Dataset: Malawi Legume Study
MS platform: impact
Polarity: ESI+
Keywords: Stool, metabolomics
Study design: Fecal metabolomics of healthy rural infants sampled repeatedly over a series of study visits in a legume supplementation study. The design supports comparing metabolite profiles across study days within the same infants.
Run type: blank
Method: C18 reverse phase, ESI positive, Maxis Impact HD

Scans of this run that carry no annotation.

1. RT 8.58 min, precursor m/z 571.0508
571.052 (100), 568.566 (45), 559.928 (8), 465.196 (7), 447.711 (7), 407.098 (11), 404.972 (8), 342.796 (8), 325.000 (11), 311.256 (7), 311.214 (8), 300.300 (21), 297.141 (8), 291.229 (10), 282.280 (21), 273.191 (11), 232.074 (10), 197.077 (8), 168.044 (6), 158.963 (7), 108.088 (7), 81.032 (17)

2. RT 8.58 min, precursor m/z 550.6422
547.490 (18), 547.364 (13), 510.053 (21), 506.657 (15), 497.703 (16), 481.944 (15), 405.198 (12), 385.199 (22), 384.736 (22), 382.050 (15), 346.779 (16), 298.347 (100), 294.889 (15), 266.864 (16), 247.957 (15), 240.121 (15), 233.180 (27), 227.252 (13), 184.979 (16), 184.889 (35), 117.095 (15), 81.033 (16)

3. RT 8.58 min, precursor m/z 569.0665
566.565 (83), 506.014 (27), 430.936 (36), 411.879 (32), 400.805 (27), 314.218 (28), 302.824 (30), 300.292 (100), 295.914 (63), 283.278 (60), 282.283 (62), 247.830 (29), 234.169 (26), 233.017 (28), 232.063 (33), 200.952 (25), 195.968 (26), 186.125 (51), 184.892 (25), 133.087 (35), 118.095 (28), 117.094 (32)

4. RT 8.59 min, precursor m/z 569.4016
563.409 (42), 548.663 (38), 525.868 (40), 381.133 (37), 369.358 (41), 342.768 (40), 301.291 (33), 300.286 (93), 284.820 (81), 282.282 (59), 267.193 (45), 252.890 (40), 233.912 (36), 217.050 (33), 215.093 (42), 186.124 (48), 175.133 (100), 147.005 (36), 135.115 (34), 117.090 (74), 115.074 (52), 80.946 (56)

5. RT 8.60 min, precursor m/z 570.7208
570.720 (100), 569.083 (4), 568.568 (47), 505.927 (4), 483.872 (3), 461.763 (5), 446.718 (4), 404.757 (3), 380.823 (4), 342.733 (3), 335.872 (3), 302.833 (4), 300.293 (9), 284.820 (4), 282.281 (11), 247.832 (4), 244.174 (3), 234.177 (6), 186.115 (3), 184.890 (4), 175.133 (8), 80.947 (4)

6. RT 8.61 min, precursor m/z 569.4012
563.363 (47), 504.679 (49), 455.260 (39), 352.809 (43), 331.236 (33), 312.305 (33), 310.309 (47), 301.295 (53), 300.291 (100), 283.261 (34), 282.279 (63), 273.186 (33), 267.179 (41), 243.161 (35), 226.953 (49), 213.120 (35), 186.128 (42), 175.133 (39), 141.074 (39), 99.077 (47), 87.049 (39), 80.945 (42)

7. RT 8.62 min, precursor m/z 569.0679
565.836 (44), 565.587 (39), 524.577 (38), 523.843 (37), 352.805 (59), 344.780 (40), 314.195 (34), 310.306 (50), 300.287 (43), 283.284 (69), 282.276 (94), 273.183 (40), 247.829 (33), 244.167 (45), 215.147 (52), 186.122 (100), 184.889 (81), 175.137 (75), 164.927 (33), 140.071 (41), 117.089 (70), 81.035 (42)

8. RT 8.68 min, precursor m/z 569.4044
545.585 (44), 541.706 (29), 525.364 (31), 524.725 (33), 505.344 (27), 430.924 (35), 352.799 (60), 336.817 (38), 306.210 (28), 302.708 (48), 300.290 (45), 283.282 (46), 282.280 (100), 244.170 (37), 233.180 (51), 226.952 (77), 186.125 (30), 184.890 (53), 140.086 (29), 107.967 (33), 81.031 (44), 81.019 (46)

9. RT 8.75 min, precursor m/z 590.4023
590.400 (100), 588.556 (44), 587.548 (87), 587.282 (4), 352.805 (5), 337.100 (4), 310.312 (5), 286.834 (4), 284.808 (4), 244.169 (6), 186.122 (6), 184.889 (8), 175.140 (5), 117.090 (4)

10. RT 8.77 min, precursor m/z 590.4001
590.402 (100), 588.891 (6), 588.555 (54), 588.475 (4), 588.381 (3), 587.551 (76), 284.813 (3), 244.175 (6), 228.837 (3), 226.948 (4), 186.119 (6), 175.135 (4), 117.091 (5), 81.032 (4)

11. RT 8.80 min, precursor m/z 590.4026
590.401 (100), 588.551 (46), 587.552 (81), 587.471 (4), 267.180 (4), 248.164 (4), 244.162 (5), 186.122 (5), 117.092 (7)

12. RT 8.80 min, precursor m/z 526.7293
524.825 (6), 524.602 (8), 523.602 (23), 427.270 (9), 414.753 (8), 358.120 (7), 352.807 (7), 252.880 (17), 226.950 (11), 209.910 (9), 208.923 (7), 191.901 (18), 190.903 (100), 190.013 (7), 188.911 (6), 184.896 (11), 171.118 (7), 169.024 (7), 157.003 (9), 146.891 (9), 98.052 (10), 90.978 (21)

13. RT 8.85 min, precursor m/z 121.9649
121.966 (100), 116.983 (22)

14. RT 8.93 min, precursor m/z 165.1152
165.113 (16), 148.084 (6), 125.073 (6), 125.054 (5), 124.087 (100), 124.050 (6), 120.083 (4), 107.060 (5), 83.060 (4)

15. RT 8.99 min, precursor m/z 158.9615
90.976 (100), 89.032 (9)

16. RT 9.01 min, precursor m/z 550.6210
548.265 (13), 547.485 (16), 541.802 (21), 523.110 (14), 459.842 (14), 408.955 (12), 384.253 (12), 374.948 (12), 344.801 (12), 326.196 (16), 300.355 (21), 300.295 (12), 299.351 (37), 298.348 (100), 282.276 (24), 262.938 (12), 216.924 (38), 203.129 (14), 190.891 (18), 120.987 (14), 115.078 (14), 80.951 (36)

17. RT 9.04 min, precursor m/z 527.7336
525.772 (6), 525.388 (7), 524.324 (9), 490.226 (10), 421.886 (7), 385.841 (9), 361.133 (7), 357.097 (6), 342.769 (9), 325.831 (6), 255.069 (5), 226.952 (23), 222.147 (5), 221.044 (8), 208.913 (28), 191.927 (10), 190.903 (100), 188.908 (7), 184.889 (7), 158.965 (15), 148.047 (5), 90.977 (9)

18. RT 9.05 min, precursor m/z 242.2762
224.200 (53), 205.195 (61), 199.101 (49), 179.977 (47), 176.124 (43), 175.952 (43), 85.105 (100)

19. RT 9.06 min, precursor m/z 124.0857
124.087 (100), 112.913 (1), 107.058 (1), 83.060 (3)

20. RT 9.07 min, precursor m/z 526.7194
524.328 (11), 523.584 (16), 501.837 (12), 410.753 (12), 397.010 (10), 367.873 (10), 352.795 (8), 232.931 (8), 226.915 (9), 209.914 (9), 208.916 (11), 206.916 (11), 192.941 (8), 191.903 (9), 190.905 (100), 188.908 (18), 185.006 (15), 184.889 (10), 182.912 (9), 135.005 (11), 123.045 (8), 90.980 (18)

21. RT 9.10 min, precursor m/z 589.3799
587.548 (100), 587.367 (4), 586.935 (5), 250.853 (5), 184.888 (9), 169.037 (4), 117.087 (5), 82.945 (5)

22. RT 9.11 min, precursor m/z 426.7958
425.282 (12), 409.384 (18), 408.380 (14), 384.963 (11), 311.841 (11), 302.960 (10), 302.829 (25), 295.085 (9), 284.810 (11), 260.853 (18), 242.858 (9), 242.286 (14), 229.004 (9), 226.949 (23), 221.004 (13), 190.905 (13), 184.887 (17), 184.130 (10), 179.109 (12), 175.945 (13), 165.101 (9), 90.978 (100)

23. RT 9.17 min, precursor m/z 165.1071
165.110 (28), 148.084 (8), 126.055 (5), 125.071 (9), 124.087 (100), 124.051 (5), 106.065 (5)

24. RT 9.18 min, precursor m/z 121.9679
121.966 (100), 83.066 (4), 82.065 (5)

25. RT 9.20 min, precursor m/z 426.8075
425.307 (9), 425.214 (6), 425.182 (7), 408.377 (11), 359.954 (5), 310.839 (11), 298.923 (10), 285.252 (6), 284.818 (7), 258.889 (17), 226.948 (10), 213.045 (6), 192.898 (7), 190.903 (23), 184.888 (11), 182.087 (6), 162.908 (11), 135.003 (6), 121.063 (8), 90.978 (100), 90.950 (6), 80.948 (6)

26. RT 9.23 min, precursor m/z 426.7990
425.293 (8), 425.215 (15), 409.385 (12), 401.296 (7), 383.994 (7), 372.991 (8), 339.038 (9), 276.978 (11), 264.285 (7), 258.890 (9), 243.286 (7), 240.274 (9), 209.917 (11), 199.096 (8), 193.081 (8), 190.850 (11), 184.886 (9), 169.987 (8), 167.036 (7), 159.113 (7), 123.053 (8), 90.976 (100)

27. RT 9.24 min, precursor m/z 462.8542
461.296 (10), 461.242 (8), 446.276 (6), 352.804 (6), 347.989 (5), 332.996 (7), 314.136 (5), 313.073 (8), 294.947 (11), 285.991 (7), 284.812 (6), 243.071 (7), 237.111 (8), 235.970 (8), 226.952 (100), 226.910 (8), 215.963 (6), 162.907 (7), 158.962 (58), 152.006 (5), 124.055 (7), 90.975 (37)

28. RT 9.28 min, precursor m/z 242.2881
242.286 (100), 184.893 (7), 162.904 (4), 118.973 (5), 107.965 (8), 85.102 (9)

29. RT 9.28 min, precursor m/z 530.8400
511.345 (10), 413.792 (8), 367.134 (7), 362.995 (9), 342.778 (9), 317.882 (9), 304.797 (7), 281.000 (8), 236.958 (8), 226.953 (100), 222.977 (11), 190.908 (8), 184.885 (14), 179.028 (8), 170.033 (11), 161.917 (7), 158.969 (23), 137.061 (7), 132.987 (9), 90.979 (26), 82.946 (7), 80.951 (9)

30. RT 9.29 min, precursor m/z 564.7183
564.714 (79), 562.363 (17), 562.324 (35), 561.380 (11), 561.323 (33), 538.346 (10), 474.721 (13), 396.196 (11), 352.799 (18), 327.340 (13), 326.870 (18), 310.311 (71), 309.324 (12), 284.760 (12), 282.282 (60), 243.938 (10), 237.118 (15), 226.949 (100), 158.965 (20), 139.116 (11), 90.974 (14), 80.948 (14)

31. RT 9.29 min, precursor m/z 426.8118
425.293 (11), 425.158 (7), 408.377 (11), 392.047 (7), 339.349 (8), 314.114 (9), 310.830 (8), 297.073 (7), 292.950 (6), 286.135 (9), 267.985 (6), 256.963 (8), 252.102 (6), 193.002 (6), 190.903 (16), 184.139 (6), 176.982 (7), 167.029 (9), 154.983 (9), 129.104 (7), 95.079 (6), 90.978 (100)

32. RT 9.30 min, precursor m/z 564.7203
564.717 (82), 562.328 (33), 561.330 (38), 447.721 (16), 358.981 (13), 353.802 (15), 352.794 (23), 337.104 (22), 327.334 (15), 326.882 (18), 310.311 (41), 299.322 (30), 282.278 (59), 235.046 (17), 226.955 (100), 200.953 (18), 190.905 (19), 184.889 (15), 158.964 (78), 135.002 (16), 117.095 (15), 81.033 (22)

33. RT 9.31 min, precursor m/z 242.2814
226.178 (42), 198.958 (40), 184.976 (51), 184.892 (43), 175.955 (60), 174.015 (40), 125.975 (43), 90.976 (100), 85.105 (85)

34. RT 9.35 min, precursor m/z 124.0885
124.087 (100), 83.062 (1)

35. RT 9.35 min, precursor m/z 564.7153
564.720 (100), 562.370 (15), 562.321 (17), 561.320 (33), 547.385 (13), 472.731 (13), 362.927 (12), 353.805 (12), 337.110 (20), 310.307 (26), 309.318 (17), 299.316 (12), 294.949 (14), 282.284 (29), 281.294 (23), 258.889 (12), 226.950 (72), 208.843 (12), 158.959 (39), 149.132 (13), 90.977 (44), 87.981 (13)

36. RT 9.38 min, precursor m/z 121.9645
121.967 (100), 104.013 (22), 80.937 (18)

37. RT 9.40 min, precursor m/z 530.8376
529.334 (8), 528.143 (6), 527.431 (6), 477.250 (6), 465.233 (5), 378.826 (5), 363.183 (6), 362.931 (7), 352.808 (9), 333.884 (4), 332.021 (5), 322.156 (5), 305.131 (5), 252.859 (5), 231.058 (5), 226.952 (100), 223.975 (6), 191.898 (7), 170.028 (4), 158.962 (15), 121.097 (5), 90.976 (12)

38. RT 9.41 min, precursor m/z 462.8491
438.799 (9), 332.186 (8), 324.890 (7), 276.152 (9), 262.089 (8), 252.017 (8), 235.963 (9), 229.009 (6), 227.123 (7), 226.950 (100), 223.081 (6), 215.055 (7), 208.960 (6), 190.900 (10), 161.016 (6), 158.964 (77), 158.840 (6), 145.021 (10), 90.976 (45), 90.954 (6), 89.062 (13), 82.946 (7)

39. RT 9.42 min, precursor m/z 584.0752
582.368 (100), 582.304 (17), 581.297 (23), 580.560 (18), 568.116 (27), 466.978 (17), 452.787 (20), 410.975 (18), 399.932 (49), 338.226 (17), 324.953 (25), 312.332 (18), 252.860 (17), 247.887 (21), 216.971 (17), 197.117 (17), 193.992 (23), 190.907 (17), 184.892 (35), 117.091 (31), 90.975 (20), 80.951 (22)

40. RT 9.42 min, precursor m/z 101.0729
101.071 (100), 101.043 (4), 100.110 (10)

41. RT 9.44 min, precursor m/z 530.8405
496.513 (5), 486.915 (6), 445.030 (6), 436.952 (6), 400.876 (6), 397.190 (5), 362.932 (7), 300.021 (6), 272.151 (5), 255.132 (6), 252.891 (7), 227.943 (5), 226.952 (100), 226.882 (6), 223.982 (7), 192.950 (5), 191.910 (5), 185.983 (5), 158.966 (32), 134.120 (6), 90.979 (16), 80.950 (11)

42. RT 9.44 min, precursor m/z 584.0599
584.069 (87), 582.366 (100), 573.665 (49), 563.571 (25), 539.557 (27), 537.453 (28), 457.793 (46), 426.946 (30), 408.246 (37), 377.108 (25), 346.249 (28), 309.814 (29), 285.813 (34), 279.237 (32), 252.883 (26), 227.009 (30), 217.042 (32), 216.102 (30), 200.121 (37), 187.055 (27), 90.972 (38), 82.943 (38)

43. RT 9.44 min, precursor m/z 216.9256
160.049 (24), 158.085 (24), 157.079 (23), 150.131 (30), 148.010 (18), 92.905 (27), 91.976 (33), 90.975 (72), 80.945 (100)

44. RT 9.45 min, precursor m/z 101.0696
101.071 (100), 93.055 (3), 83.082 (5)

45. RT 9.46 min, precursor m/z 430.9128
429.310 (11), 398.179 (4), 363.076 (4), 363.013 (7), 338.347 (5), 319.006 (5), 318.870 (4), 248.975 (6), 227.965 (8), 226.953 (100), 222.862 (5), 205.056 (6), 204.980 (5), 203.040 (5), 184.890 (11), 182.897 (14), 170.027 (5), 158.964 (39), 148.007 (5), 123.045 (5), 105.007 (5), 90.977 (23)

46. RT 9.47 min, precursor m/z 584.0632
584.061 (100), 582.375 (17), 582.324 (9), 507.347 (7), 467.739 (6), 429.288 (6), 417.449 (6), 352.807 (12), 312.955 (6), 258.889 (7), 248.933 (6), 247.040 (6), 246.082 (8), 213.087 (6), 206.886 (6), 190.021 (6), 162.995 (6), 162.898 (6), 153.968 (8), 115.079 (7), 87.980 (6), 80.949 (15)

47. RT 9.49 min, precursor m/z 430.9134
429.299 (22), 429.266 (15), 428.317 (23), 401.163 (6), 388.016 (6), 365.154 (13), 362.924 (7), 328.955 (11), 320.862 (7), 315.961 (6), 302.190 (6), 295.905 (10), 258.742 (10), 251.078 (7), 227.954 (7), 226.952 (100), 184.888 (11), 176.974 (7), 161.022 (10), 159.964 (8), 158.964 (29), 90.976 (51)

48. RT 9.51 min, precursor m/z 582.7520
580.409 (62), 579.668 (89), 536.880 (66), 421.859 (87), 378.905 (57), 371.236 (81), 338.902 (70), 312.152 (62), 280.996 (100), 263.955 (74), 250.951 (60), 249.034 (64), 237.024 (68), 206.144 (57), 195.968 (98), 190.892 (85), 184.895 (60), 175.965 (68), 158.964 (94), 99.082 (100), 90.976 (92), 80.947 (60)

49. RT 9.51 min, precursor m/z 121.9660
121.967 (100), 81.047 (14)

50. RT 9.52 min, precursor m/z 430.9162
429.315 (19), 429.282 (15), 429.202 (8), 428.309 (10), 428.273 (6), 427.303 (7), 345.159 (6), 319.283 (5), 296.898 (5), 283.095 (6), 269.079 (6), 243.133 (5), 227.958 (7), 226.952 (100), 226.891 (5), 218.093 (7), 184.895 (6), 182.893 (5), 158.962 (19), 90.978 (33), 82.944 (5), 80.951 (7)

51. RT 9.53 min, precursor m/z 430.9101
429.287 (23), 429.213 (8), 429.176 (8), 428.350 (10), 428.277 (17), 411.325 (7), 384.964 (8), 369.137 (9), 366.979 (8), 362.926 (10), 312.917 (7), 261.074 (9), 233.112 (10), 231.056 (7), 227.970 (12), 226.951 (100), 193.043 (10), 191.020 (10), 184.891 (9), 158.966 (27), 123.062 (9), 90.974 (31)

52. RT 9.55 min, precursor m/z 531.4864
531.484 (61), 436.947 (5), 386.959 (4), 226.951 (100), 158.964 (18), 90.977 (11)

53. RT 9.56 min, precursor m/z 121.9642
121.967 (100), 103.959 (5), 95.063 (7), 83.059 (7)

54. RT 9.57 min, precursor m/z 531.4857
531.485 (100), 529.838 (3), 529.382 (3), 501.511 (3), 404.979 (2), 400.960 (3), 362.924 (8), 316.973 (2), 295.894 (3), 294.947 (4), 242.843 (3), 227.949 (5), 226.952 (38), 223.086 (2), 216.002 (4), 215.129 (3), 202.999 (3), 201.972 (2), 191.898 (2), 158.964 (11), 140.055 (3), 90.978 (7)

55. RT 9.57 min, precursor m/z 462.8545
461.333 (7), 460.432 (8), 396.999 (7), 386.976 (7), 375.319 (8), 357.236 (8), 336.990 (6), 335.000 (10), 329.149 (6), 326.937 (6), 325.943 (6), 324.965 (6), 317.885 (7), 295.125 (11), 235.956 (6), 226.951 (100), 200.956 (15), 195.971 (19), 158.963 (51), 155.963 (7), 129.987 (8), 90.976 (46)

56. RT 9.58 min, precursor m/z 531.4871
531.487 (100), 529.428 (1), 516.568 (1), 465.329 (1), 379.167 (1), 362.926 (2), 294.943 (2), 248.859 (1), 226.951 (21), 226.918 (1), 184.888 (1), 163.002 (1), 158.967 (4), 90.977 (3)

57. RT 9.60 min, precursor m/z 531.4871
531.487 (100), 491.012 (1), 484.870 (1), 438.277 (1), 399.107 (1), 396.919 (1), 362.924 (1), 325.163 (1), 315.989 (1), 315.888 (1), 295.900 (1), 256.955 (1), 231.032 (1), 227.953 (1), 226.952 (18), 224.990 (1), 191.038 (1), 188.903 (1), 181.119 (1), 162.990 (1), 158.966 (8), 90.977 (3)

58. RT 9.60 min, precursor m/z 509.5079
509.507 (100), 460.970 (7), 441.264 (8), 349.214 (9), 341.156 (6), 306.819 (6), 300.308 (13), 283.279 (8), 282.273 (14), 281.298 (22), 274.890 (6), 272.970 (10), 255.218 (7), 254.251 (84), 253.269 (11), 229.042 (6), 216.929 (6), 204.984 (6), 199.075 (10), 190.903 (11), 175.944 (7), 158.966 (28)

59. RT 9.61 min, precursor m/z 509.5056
509.511 (100), 507.322 (13), 507.263 (11), 442.865 (10), 420.991 (9), 415.798 (13), 415.770 (9), 374.213 (9), 371.053 (10), 327.343 (10), 283.288 (8), 282.278 (57), 281.289 (10), 271.274 (10), 254.249 (26), 253.277 (13), 203.045 (9), 190.022 (8), 181.087 (15), 172.984 (9), 128.950 (9), 90.977 (24)

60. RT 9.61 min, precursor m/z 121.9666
121.966 (100), 106.069 (10), 86.079 (12)
